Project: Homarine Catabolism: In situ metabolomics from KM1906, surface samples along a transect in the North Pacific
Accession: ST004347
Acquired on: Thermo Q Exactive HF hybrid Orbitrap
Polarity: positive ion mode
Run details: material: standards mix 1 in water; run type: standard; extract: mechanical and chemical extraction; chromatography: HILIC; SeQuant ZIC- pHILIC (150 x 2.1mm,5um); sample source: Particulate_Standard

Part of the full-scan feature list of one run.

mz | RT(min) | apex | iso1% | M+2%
76.040 | 2.28 | 8.5e5 | - | -
125.038 | 2.28 | 2.3e5 | - | -
166.065 | 2.28 | 1.3e5 | - | -
125.071 | 2.30 | 5.2e5 | 7 | -
62.061 | 2.31 | 4.6e5 | - | -
298.097 | 2.33 | 7.1e6 | 12 | 5
136.062 | 2.33 | 4.7e5 | - | -
86.061 | 2.33 | 2.6e5 | - | -
75.056 | 2.33 | 2.2e5 | - | -
124.041 | 2.33 | 1.8e5 | - | -
97.992 | 2.34 | 1.5e5 | - | -
136.062 | 2.38 | 4.4e5 | 7 | -
233.915 | 2.41 | 1.3e5 | - | -
144.982 | 2.42 | 1.2e6 | 5 | 45
353.936 | 2.42 | 5.4e5 | 5 | 44
593.136 | 2.42 | 1.5e5 | 21 | -
286.070 | 2.68 | 2.3e5 | 14 | 35
127.050 | 2.75 | 1.3e6 | 6 | -
265.080 | 2.75 | 3.3e5 | - | -
243.098 | 2.75 | 1.8e5 | - | -
75.056 | 2.81 | 2.1e5 | - | -
112.062 | 2.93 | 1.7e5 | - | -
88.076 | 2.95 | 4.5e5 | - | -
170.092 | 2.95 | 3.0e5 | 8 | -
62.061 | 3.01 | 3.1e5 | - | -
62.061 | 3.15 | 3.2e5 | - | -
125.071 | 3.22 | 2.4e5 | 9 | -
62.061 | 3.38 | 3.4e5 | - | -
116.107 | 3.41 | 2.5e5 | - | -
76.040 | 3.75 | 2.8e5 | - | -
132.066 | 3.76 | 5.1e5 | - | -
118.087 | 3.78 | 8.4e5 | 6 | -
234.097 | 3.78 | 1.2e5 | - | -
76.040 | 3.83 | 2.9e5 | - | -
62.061 | 3.84 | 3.2e5 | - | -
88.076 | 3.87 | 4.0e5 | - | -
118.123 | 3.87 | 1.4e5 | - | -
266.123 | 3.89 | 3.3e5 | - | -
318.166 | 3.92 | 2.5e5 | - | -
116.107 | 3.92 | 2.3e5 | - | -
115.123 | 3.99 | 1.6e5 | - | -
94.046 | 4.01 | 3.5e5 | - | -
62.061 | 4.04 | 3.8e5 | - | -
312.041 | 4.13 | 1.8e5 | - | -
162.076 | 4.17 | 1.3e5 | - | -
292.014 | 4.22 | 1.8e5 | - | -
277.199 | 4.22 | 1.8e5 | - | -
114.092 | 4.23 | 4.7e5 | - | -
98.072 | 4.25 | 1.8e5 | - | -
73.077 | 4.25 | 1.3e5 | - | -
88.076 | 4.26 | 4.5e5 | - | -
112.062 | 4.26 | 2.4e5 | - | -
141.114 | 4.26 | 1.2e5 | - | -
60.045 | 4.31 | 2.3e5 | - | -
81.045 | 4.31 | 1.7e5 | - | -
265.004 | 4.32 | 5.4e5 | - | -
114.092 | 4.32 | 5.2e5 | - | -
276.196 | 4.34 | 9.2e5 | - | -
96.081 | 4.34 | 2.7e5 | - | -
70.066 | 4.35 | 1.9e5 | - | -
125.071 | 4.37 | 3.0e5 | - | -
86.061 | 4.37 | 2.4e5 | - | -
91.030 | 4.40 | 1.5e5 | - | -
123.040 | 4.43 | 7.0e5 | - | -
85.029 | 4.46 | 7.0e5 | - | -
272.970 | 4.46 | 2.8e5 | - | -
207.124 | 4.52 | 6.9e5 | - | -
124.041 | 4.52 | 1.2e5 | - | -
184.170 | 4.54 | 2.6e5 | - | -
166.098 | 4.54 | 1.7e5 | - | -
163.075 | 4.54 | 1.3e5 | - | -
92.037 | 4.55 | 1.3e6 | - | -
103.055 | 4.55 | 7.4e5 | - | -
416.067 | 4.56 | 3.0e5 | - | -
139.123 | 4.56 | 2.5e5 | - | -
144.081 | 4.56 | 1.4e5 | - | -
173.081 | 4.58 | 4.4e5 | - | -
230.140 | 4.58 | 1.2e5 | - | -
85.029 | 4.63 | 8.0e5 | - | -
75.056 | 4.63 | 2.3e5 | - | -
130.159 | 4.63 | 2.2e5 | - | -
232.154 | 4.64 | 1.6e8 | 12 | 1
113.108 | 4.64 | 8.8e5 | - | -
349.144 | 4.64 | 1.5e5 | - | -
166.086 | 4.66 | 7.8e6 | 11 | -
120.081 | 4.66 | 7.3e6 | 10 | -
521.097 | 4.66 | 1.4e6 | - | -
91.055 | 4.66 | 1.7e5 | - | -
102.092 | 4.67 | 1.9e5 | - | -
459.132 | 4.67 | 1.7e5 | - | -
233.076 | 4.67 | 1.5e5 | - | -
492.324 | 4.67 | 1.4e5 | - | -
347.150 | 4.69 | 1.4e5 | - | -
431.100 | 4.70 | 1.3e6 | 13 | -
444.096 | 4.70 | 2.8e5 | - | -
149.060 | 4.70 | 1.6e5 | - | -
60.064 | 4.70 | 1.4e5 | - | -
137.065 | 4.72 | 5.1e6 | 3 | -
386.042 | 4.72 | 2.7e6 | 9 | -
137.059 | 4.73 | 1.7e6 | 8 | -
227.302 | 4.73 | 1.4e5 | - | -
119.035 | 4.75 | 5.3e5 | - | -
522.100 | 4.75 | 2.1e5 | - | -
136.062 | 4.76 | 9.0e7 | - | -
177.088 | 4.76 | 1.9e5 | - | -
231.238 | 4.76 | 1.7e5 | - | -
144.102 | 4.78 | 2.2e5 | - | -
160.062 | 4.78 | 1.4e5 | - | -
118.087 | 4.79 | 7.1e5 | - | -
499.101 | 4.89 | 4.0e5 | - | -
96.081 | 4.89 | 2.6e5 | - | -
249.121 | 4.90 | 6.5e5 | - | -
116.107 | 4.98 | 2.7e5 | - | -
409.105 | 5.04 | 3.6e5 | 11 | -
115.070 | 5.06 | 3.4e6 | 5 | -
364.047 | 5.06 | 1.2e6 | - | -
228.128 | 5.06 | 4.0e5 | - | -
141.000 | 5.06 | 3.1e5 | - | -
115.063 | 5.10 | 8.1e5 | 7 | -
136.048 | 5.11 | 3.0e5 | - | -
422.100 | 5.11 | 1.2e5 | - | -
114.066 | 5.14 | 7.3e7 | - | -
227.125 | 5.14 | 4.3e6 | - | -
477.106 | 5.14 | 2.4e5 | - | -
313.143 | 5.14 | 1.3e5 | - | -
95.024 | 5.21 | 1.9e5 | - | -
88.040 | 5.24 | 1.2e5 | - | -
148.060 | 5.33 | 6.9e5 | - | -
388.208 | 5.33 | 1.4e5 | - | -
114.092 | 5.34 | 4.6e5 | - | -
94.046 | 5.45 | 3.7e5 | - | -
62.061 | 5.46 | 3.6e5 | 4 | -
113.108 | 5.48 | 7.4e5 | - | -
83.061 | 5.59 | 1.1e6 | - | -
112.062 | 5.59 | 2.3e5 | - | -
113.108 | 5.60 | 7.7e5 | - | -
60.082 | 5.60 | 5.4e5 | 9 | -
102.092 | 5.60 | 1.9e5 | - | -
95.061 | 5.60 | 1.4e5 | - | -
72.081 | 5.63 | 2.5e5 | - | -
62.061 | 5.71 | 3.6e5 | - | -
113.108 | 5.74 | 7.6e5 | - | -
61.040 | 5.83 | 3.4e6 | 1 | -
72.081 | 5.85 | 2.1e5 | - | -
114.092 | 5.91 | 4.9e5 | - | -
111.092 | 5.91 | 3.8e5 | - | -
218.139 | 6.03 | 5.0e7 | 11 | 1
116.107 | 6.03 | 2.6e5 | - | -
115.123 | 6.05 | 1.3e5 | - | -
85.029 | 6.06 | 3.4e5 | 5 | -
86.097 | 6.06 | 2.8e5 | - | -
162.076 | 6.14 | 3.3e5 | - | -
247.166 | 6.27 | 4.9e5 | - | -
137.027 | 6.29 | 1.4e5 | - | -
116.107 | 6.32 | 2.3e5 | 10 | -
116.107 | 6.38 | 2.2e5 | - | -
125.071 | 6.40 | 2.8e5 | 11 | 7
62.061 | 6.50 | 4.5e5 | - | -
400.039 | 6.61 | 2.2e5 | - | -
152.054 | 6.64 | 3.7e5 | - | -
130.050 | 6.64 | 2.5e5 | - | -
104.053 | 6.67 | 5.8e5 | 6 | -
150.058 | 6.70 | 8.4e6 | 6 | -
133.032 | 6.70 | 1.9e6 | 6 | -
102.055 | 6.72 | 1.2e5 | - | -
72.081 | 6.76 | 2.7e5 | - | -
112.062 | 6.78 | 1.7e5 | - | -
144.102 | 6.79 | 1.5e7 | 8 | -
225.207 | 6.79 | 1.6e5 | - | -
333.115 | 6.88 | 6.6e5 | - | -
87.100 | 6.88 | 1.9e5 | - | -
316.162 | 6.88 | 1.3e5 | - | -
219.170 | 6.90 | 1.6e5 | - | -
257.153 | 6.91 | 2.4e5 | - | -
185.063 | 6.91 | 2.3e5 | - | -
184.064 | 6.93 | 4.3e7 | 5 | 5
104.071 | 6.93 | 2.0e6 | - | -
141.000 | 6.93 | 3.1e5 | - | -
326.056 | 6.93 | 1.9e5 | - | -
76.076 | 6.94 | 2.6e7 | 4 | -
104.107 | 6.94 | 2.1e6 | - | -
86.097 | 6.96 | 3.0e6 | - | -
229.122 | 6.96 | 2.3e6 | 8 | -
206.046 | 6.96 | 2.0e6 | 6 | -
315.158 | 6.96 | 9.0e5 | - | -
287.127 | 6.96 | 7.5e5 | - | -
151.144 | 6.96 | 6.5e5 | 9 | -
242.117 | 6.96 | 5.2e5 | - | -
401.125 | 6.96 | 4.5e5 | - | -
384.109 | 6.96 | 3.4e5 | - | -
222.020 | 6.96 | 3.2e5 | - | -
287.163 | 6.96 | 2.8e5 | 15 | -
389.102 | 6.97 | 4.7e5 | 13 | -
245.116 | 6.97 | 2.7e5 | - | -
133.105 | 7.00 | 5.5e5 | - | -
141.051 | 7.00 | 2.8e5 | - | -
382.082 | 7.00 | 2.6e5 | - | -
105.111 | 7.02 | 1.3e5 | - | -
132.102 | 7.05 | 8.1e6 | - | -
125.071 | 7.05 | 2.6e5 | - | -
83.061 | 7.06 | 8.8e5 | - | -
141.051 | 7.06 | 3.6e5 | - | -
232.154 | 7.14 | 1.2e6 | 13 | -
114.066 | 7.14 | 1.0e6 | - | -
136.062 | 7.14 | 8.3e5 | - | -
244.111 | 7.15 | 4.2e5 | - | -
141.113 | 7.15 | 1.4e5 | - | -
113.108 | 7.21 | 5.2e5 | - | -
124.041 | 7.21 | 3.1e5 | - | -
114.092 | 7.26 | 5.1e5 | - | -
83.061 | 7.29 | 8.3e5 | - | -
179.048 | 7.32 | 3.0e5 | - | -
83.061 | 7.35 | 9.1e5 | - | -
312.040 | 7.39 | 2.0e5 | - | -
234.077 | 7.42 | 2.8e5 | - | -
272.970 | 7.42 | 2.0e5 | - | -
266.123 | 7.44 | 3.2e6 | 13 | 2
234.097 | 7.44 | 4.7e5 | - | -
244.105 | 7.44 | 1.5e5 | - | -
94.546 | 7.47 | 1.6e5 | - | -
338.342 | 7.50 | 2.1e6 | 22 | -
336.326 | 7.50 | 5.1e5 | - | -
119.083 | 7.50 | 4.0e5 | - | -
228.196 | 7.50 | 3.5e5 | - | -
274.274 | 7.50 | 3.0e5 | - | -
391.284 | 7.50 | 2.7e5 | - | -
368.425 | 7.50 | 2.3e5 | - | -
492.324 | 7.50 | 2.0e5 | - | -
230.248 | 7.50 | 1.9e5 | - | -
424.263 | 7.50 | 1.4e5 | - | -
256.263 | 7.50 | 1.2e5 | - | -
118.086 | 7.51 | 1.1e8 | 5 | -
60.064 | 7.51 | 2.0e5 | - | -
204.123 | 7.53 | 1.2e8 | 10 | 1
94.046 | 7.53 | 1.2e6 | 6 | 6
83.061 | 7.53 | 8.4e5 | - | -
81.045 | 7.53 | 1.8e5 | - | -
85.029 | 7.54 | 1.0e6 | - | -
176.139 | 7.54 | 5.6e5 | - | -
88.076 | 7.54 | 3.8e5 | - | -
141.000 | 7.54 | 3.7e5 | - | -
145.050 | 7.56 | 2.4e5 | - | -
204.882 | 7.56 | 1.3e5 | - | -
203.368 | 7.56 | 1.3e5 | - | -
156.138 | 7.58 | 1.3e5 | - | -
139.050 | 7.63 | 1.3e5 | - | -
62.061 | 7.66 | 7.0e5 | - | -
86.061 | 7.71 | 4.2e5 | - | -
61.040 | 7.80 | 3.1e5 | - | -
113.108 | 7.86 | 4.1e5 | - | -
125.038 | 7.92 | 5.9e5 | - | -
124.087 | 7.92 | 5.5e5 | - | -
222.108 | 7.96 | 1.4e5 | - | -
72.081 | 7.99 | 2.8e6 | - | -
92.037 | 8.01 | 9.2e5 | - | -
368.067 | 8.01 | 2.0e5 | - | -
138.055 | 8.02 | 1.5e7 | 7 | -
83.061 | 8.02 | 9.0e5 | - | -
61.040 | 8.05 | 3.3e5 | - | -
102.128 | 8.05 | 2.4e5 | - | -
73.085 | 8.05 | 1.4e5 | - | -
94.546 | 8.10 | 2.0e5 | - | -
399.109 | 8.11 | 2.7e5 | - | -
182.033 | 8.11 | 2.3e5 | 13 | 43
104.071 | 8.13 | 4.8e7 | 4 | -
105.068 | 8.13 | 2.1e5 | - | -
141.006 | 8.13 | 1.3e5 | - | -
354.051 | 8.14 | 7.6e5 | - | -
83.061 | 8.16 | 7.8e5 | - | -
112.062 | 8.19 | 2.1e5 | - | -
412.104 | 8.19 | 1.2e5 | - | -
100.076 | 8.22 | 2.5e5 | - | -
94.546 | 8.28 | 1.4e5 | - | -
88.076 | 8.30 | 3.2e5 | - | -
166.046 | 8.30 | 1.9e5 | - | -
244.111 | 8.31 | 1.4e5 | - | -
120.081 | 8.36 | 4.7e5 | 10 | -
141.000 | 8.36 | 3.7e5 | - | -
119.049 | 8.36 | 2.3e5 | - | -
358.125 | 8.36 | 1.8e5 | - | -
295.129 | 8.37 | 1.1e7 | 16 | 2
94.546 | 8.37 | 1.5e5 | - | -
166.086 | 8.39 | 1.4e5 | - | -
190.107 | 8.40 | 8.1e5 | - | -
119.069 | 8.40 | 1.7e5 | - | -
124.087 | 8.42 | 5.2e5 | - | -
317.111 | 8.42 | 2.8e5 | - | -
106.087 | 8.42 | 1.9e5 | - | -
123.044 | 8.49 | 8.4e5 | - | -
147.044 | 8.49 | 4.3e5 | 11 | -
213.098 | 8.49 | 3.5e5 | - | -
182.081 | 8.51 | 6.4e6 | 11 | -
136.076 | 8.51 | 2.0e6 | 9 | -
165.055 | 8.51 | 1.4e6 | - | -
124.041 | 8.51 | 6.5e5 | - | -
119.049 | 8.51 | 5.7e5 | 10 | -
91.055 | 8.51 | 5.4e5 | 11 | -
86.061 | 8.51 | 4.9e5 | - | -
95.050 | 8.51 | 3.7e5 | - | -
95.050 | 8.55 | 3.4e5 | 10 | -
94.546 | 8.55 | 1.6e5 | - | -
166.058 | 8.55 | 1.3e5 | - | -
61.040 | 8.58 | 4.1e5 | - | -
85.085 | 8.60 | 3.8e5 | - | -
171.113 | 8.64 | 1.2e6 | - | -
438.120 | 8.64 | 1.4e5 | - | -
425.124 | 8.67 | 2.6e5 | - | -
132.091 | 8.67 | 1.9e5 | - | -
380.067 | 8.69 | 7.4e5 | 10 | -
130.086 | 8.72 | 4.2e7 | 7 | -
212.095 | 8.72 | 4.8e6 | - | -
168.049 | 8.72 | 3.7e5 | - | -
234.109 | 8.72 | 2.0e5 | 14 | -
131.084 | 8.72 | 1.6e5 | - | -
84.081 | 8.73 | 7.8e6 | 6 | -
166.053 | 8.73 | 7.2e6 | - | -
188.035 | 8.73 | 5.4e5 | - | -
194.085 | 8.73 | 4.7e5 | - | -
509.146 | 8.73 | 1.3e5 | - | -
149.027 | 8.81 | 9.1e5 | 6 | -
229.049 | 8.81 | 1.4e5 | - | -
309.057 | 8.82 | 3.5e6 | 11 | 9
74.024 | 8.82 | 1.3e5 | - | -
331.039 | 8.82 | 1.3e5 | - | -
167.056 | 8.84 | 3.7e5 | - | -
141.000 | 8.84 | 3.2e5 | - | -
95.050 | 8.85 | 1.3e5 | - | -
124.041 | 8.87 | 7.8e5 | - | -
198.124 | 8.87 | 4.1e5 | 15 | -
189.123 | 8.90 | 3.4e7 | 9 | -
211.105 | 8.90 | 1.5e6 | - | -
83.061 | 8.91 | 7.5e5 | - | -
106.087 | 8.91 | 1.5e5 | - | -
126.091 | 8.94 | 1.4e6 | - | -
252.119 | 8.94 | 2.0e5 | - | -
143.118 | 8.96 | 2.3e5 | - | -
94.546 | 8.96 | 1.7e5 | - | -
190.121 | 8.99 | 2.2e5 | - | -
191.127 | 8.99 | 2.0e5 | - | -
70.066 | 9.03 | 3.9e6 | - | -
424.104 | 9.05 | 2.3e5 | - | -
116.071 | 9.06 | 3.7e7 | 6 | -
411.109 | 9.06 | 3.2e5 | - | -
481.114 | 9.06 | 1.6e5 | - | -
157.097 | 9.06 | 1.5e5 | - | -
220.093 | 9.06 | 1.5e5 | - | -
366.051 | 9.08 | 1.1e6 | 11 | -
117.068 | 9.08 | 1.5e5 | - | -
71.069 | 9.09 | 1.8e5 | - | -
94.546 | 9.11 | 1.7e5 | - | -
245.107 | 9.12 | 1.2e5 | - | -
112.062 | 9.23 | 1.8e5 | - | -
124.087 | 9.26 | 4.3e5 | - | -
61.040 | 9.29 | 3.6e5 | - | -
94.546 | 9.29 | 1.6e5 | - | -
86.061 | 9.32 | 5.0e5 | - | -
407.111 | 9.35 | 2.1e5 | 19 | -
136.062 | 9.37 | 4.7e5 | - | -
95.024 | 9.37 | 1.5e5 | - | -
385.129 | 9.38 | 2.1e7 | 15 | 4
596.217 | 9.38 | 3.9e5 | 28 | -
635.109 | 9.38 | 3.8e5 | - | -
407.098 | 9.43 | 2.1e5 | - | -
88.022 | 9.44 | 1.5e5 | - | -
388.127 | 9.44 | 1.3e5 | - | -
74.061 | 9.49 | 2.9e5 | - | -
124.087 | 9.52 | 4.1e5 | - | -
88.076 | 9.53 | 3.1e5 | - | -
106.087 | 9.56 | 1.5e5 | - | -
74.061 | 9.59 | 4.7e5 | - | -
102.055 | 9.61 | 3.9e5 | - | -
120.066 | 9.62 | 3.0e6 | 5 | -
163.109 | 9.76 | 1.5e5 | - | -
114.092 | 9.77 | 4.6e5 | - | -
102.055 | 9.79 | 3.4e5 | - | -
162.112 | 9.83 | 3.9e7 | 8 | 1
102.092 | 9.83 | 2.2e5 | - | -
240.058 | 9.86 | 1.8e5 | - | -
86.061 | 9.89 | 5.0e5 | - | -
146.117 | 9.92 | 9.1e7 | 7 | -
87.045 | 9.92 | 5.1e5 | - | -
147.114 | 9.92 | 3.5e5 | - | -
194.118 | 9.92 | 2.4e5 | - | -
251.991 | 9.92 | 1.6e5 | - | -
94.546 | 9.94 | 2.4e5 | - | -
144.102 | 9.97 | 3.2e6 | 7 | -
148.124 | 9.97 | 1.6e5 | - | -
96.045 | 9.98 | 2.1e5 | - | -
92.037 | 10.01 | 8.4e5 | - | -
274.090 | 10.03 | 1.3e5 | - | -
61.040 | 10.06 | 3.8e5 | - | -
252.108 | 10.07 | 8.2e6 | 9 | 1
162.076 | 10.07 | 7.6e6 | 7 | -
180.087 | 10.07 | 6.6e6 | 7 | -
202.069 | 10.07 | 7.4e5 | 8 | -
96.045 | 10.07 | 2.3e5 | - | -
144.066 | 10.09 | 6.2e5 | 9 | -
126.055 | 10.09 | 2.8e5 | - | -
98.060 | 10.10 | 1.7e5 | - | -
165.051 | 10.10 | 1.3e5 | - | -
